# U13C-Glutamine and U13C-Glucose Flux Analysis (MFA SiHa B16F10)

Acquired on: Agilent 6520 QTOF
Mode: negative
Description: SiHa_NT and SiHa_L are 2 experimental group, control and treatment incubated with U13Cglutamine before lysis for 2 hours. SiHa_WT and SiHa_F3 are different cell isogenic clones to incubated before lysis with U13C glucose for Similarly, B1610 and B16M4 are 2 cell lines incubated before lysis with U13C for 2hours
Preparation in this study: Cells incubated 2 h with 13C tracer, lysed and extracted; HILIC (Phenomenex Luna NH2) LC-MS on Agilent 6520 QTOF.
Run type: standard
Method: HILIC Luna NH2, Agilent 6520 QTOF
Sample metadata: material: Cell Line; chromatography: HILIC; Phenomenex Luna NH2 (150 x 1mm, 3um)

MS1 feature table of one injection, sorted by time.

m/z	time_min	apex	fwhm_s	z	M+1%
335.174	18.05	1.0e3	8	-	-
338.808	18.05	9.5e2	11	-	-
412.789	18.07	1.7e3	12	-	-
411.786	18.07	1.4e3	13	-	-
352.882	18.07	1.4e3	12	-	-
254.853	18.07	1.1e3	8	-	-
467.210	18.07	1.0e3	9	-	-
93.038	18.07	9.2e2	12	-	-
396.809	18.08	2.2e3	13	-	-
413.786	18.08	1.6e3	11	-	-
334.821	18.08	1.4e3	5	-	-
408.789	18.08	1.4e3	7	-	-
333.819	18.08	1.3e3	9	-	-
390.978	18.08	1.2e3	20	-	-
421.211	18.08	1.0e3	9	-	-
376.817	18.08	1.0e3	7	-	-
667.364	18.08	9.8e2	12	-	-
317.851	18.10	2.1e3	5	-	-
400.812	18.10	1.8e3	12	-	-
397.811	18.10	1.7e3	11	-	-
416.795	18.10	1.4e3	10	-	-
372.970	18.10	1.2e3	6	-	-
410.789	18.10	1.1e3	14	-	-
221.868	18.10	1.1e3	22	-	-
354.887	18.12	2.3e3	24	-	-
395.815	18.12	2.0e3	8	-	-
350.891	18.12	1.8e3	20	-	-
358.889	18.12	1.3e3	25	-	-
430.242	18.12	9.3e2	14	-	-
425.157	18.13	2.2e3	14	-	-
401.079	18.13	1.8e3	10	-	-
323.161	18.13	1.5e3	8	-	-
353.960	18.13	1.2e3	23	-	-
368.899	18.13	1.2e3	9	-	-
203.003	18.13	1.2e3	11	-	-
257.089	18.13	1.0e3	10	-	-
356.887	18.15	2.5e3	19	-	-
378.813	18.15	1.3e3	8	-	-
566.963	18.15	1.2e3	9	-	-
441.983	18.15	1.2e3	8	-	-
411.146	18.17	2.1e3	7	-	-
425.165	18.17	2.0e3	13	-	-
289.075	18.17	1.9e3	4	-	-
428.048	18.17	1.7e3	13	-	-
354.958	18.17	1.6e3	13	-	-
355.888	18.17	1.3e3	25	-	-
181.002	18.17	1.3e3	8	-	-
341.199	18.17	1.3e3	16	-	-
352.960	18.17	1.2e3	12	-	-
379.205	18.17	1.0e3	7	-	-
584.969	18.17	1.0e3	19	-	-
272.102	18.17	9.8e2	7	-	-
209.076	18.17	9.4e2	6	-	-
317.855	18.18	2.2e3	17	-	-
440.963	18.18	2.1e3	8	-	-
197.002	18.18	2.1e3	13	-	-
353.888	18.18	1.8e3	23	-	-
359.191	18.18	1.1e3	10	-	-
319.852	18.18	1.1e3	11	-	-
358.965	18.18	1.0e3	9	-	-
424.953	18.20	2.5e3	14	-	-
427.945	18.20	2.2e3	27	-	-
252.928	18.20	1.9e3	36	-	-
220.867	18.20	1.6e3	24	-	-
467.200	18.20	1.2e3	23	-	-
273.890	18.20	1.1e3	14	-	-
448.255	18.20	1.1e3	10	-	-
422.949	18.22	2.3e3	20	-	-
116.934	18.22	1.9e3	28	-	-
318.155	18.22	1.8e3	10	-	-
401.085	18.22	1.7e3	13	-	-
390.970	18.22	1.3e3	18	-	-
325.169	18.22	1.3e3	6	-	-
368.982	18.22	1.2e3	7	-	-
355.966	18.22	1.2e3	19	-	-
192.917	18.22	9.4e2	15	-	-
444.962	18.23	1.8e3	23	-	-
277.126	18.23	1.5e3	14	-	-
380.817	18.23	1.1e3	7	-	-
473.278	18.23	1.0e3	15	-	-
268.027	18.23	9.3e2	8	-	-
378.821	18.25	1.4e3	22	-	-
431.869	18.25	1.2e3	12	-	-
196.912	18.27	1.8e3	23	-	-
391.838	18.27	1.4e3	23	-	-
432.862	18.27	1.1e3	16	-	-
133.012	18.28	2.5e3	32	-	-
318.151	18.28	1.8e3	10	-	-
340.987	18.28	1.2e3	9	-	-
363.061	18.28	1.2e3	7	-	-
257.079	18.28	1.1e3	4	-	-
429.946	18.28	1.0e3	13	-	-
214.920	18.28	1.0e3	9	-	-
211.082	18.30	2.3e3	25	-	-
274.891	18.30	2.2e3	17	-	-
195.912	18.30	2.0e3	28	-	-
176.901	18.30	1.9e3	16	-	-
361.185	18.30	1.5e3	5	-	-
354.882	18.30	1.5e3	6	-	-
394.843	18.30	1.1e3	8	-	-
